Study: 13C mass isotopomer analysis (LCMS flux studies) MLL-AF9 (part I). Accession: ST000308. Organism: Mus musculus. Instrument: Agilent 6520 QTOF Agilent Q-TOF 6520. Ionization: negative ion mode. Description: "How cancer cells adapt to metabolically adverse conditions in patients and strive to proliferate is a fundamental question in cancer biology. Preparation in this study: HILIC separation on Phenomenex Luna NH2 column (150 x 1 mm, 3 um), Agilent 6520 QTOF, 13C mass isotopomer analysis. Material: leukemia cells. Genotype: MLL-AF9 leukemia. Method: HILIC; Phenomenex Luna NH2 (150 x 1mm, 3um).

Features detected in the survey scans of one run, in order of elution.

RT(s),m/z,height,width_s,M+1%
1951,688.616,1.7e3,35,-
1952,331.100,1.9e3,46,-
1953,311.168,1.8e3,27,-
1953,539.320,1.5e3,41,-
1953,176.044,1.2e3,60,-
1954,210.931,2.1e3,88,-
1954,407.155,1.5e3,24,-
1954,445.228,1.4e3,30,-
1954,248.042,1.4e3,35,-
1954,271.151,1.4e3,14,-
1955,755.554,4.0e3,137,-
1955,519.270,1.5e3,40,-
1955,580.085,1.3e3,15,-
1956,271.099,2.5e3,23,-
1956,325.184,1.4e3,52,-
1957,704.567,1.3e3,36,-
1957,227.200,1.2e3,47,-
1958,210.934,1.5e3,9,-
1959,770.562,1.5e3,23,-
1960,713.190,1.9e3,11,-
1960,359.115,1.2e3,30,-
1961,332.915,1.8e3,78,-
1961,779.585,1.8e3,94,-
1962,861.643,1.7e3,81,-
1962,249.974,1.4e3,76,-
1962,129.091,1.4e3,70,-
1963,665.300,1.5e3,17,-
1963,672.607,1.4e3,21,-
1963,830.593,1.2e3,9,-
1964,678.537,1.3e3,104,-
1965,423.096,1.4e3,11,-
1966,257.922,2.6e3,9,-
1966,667.597,1.4e3,58,-
1966,347.087,1.3e3,18,-
1968,756.553,3.6e3,146,-
1968,259.918,2.2e3,5,-
1968,210.931,1.8e3,26,-
1968,712.526,1.6e3,137,-
1968,580.076,1.6e3,31,-
1969,687.604,2.3e3,39,-
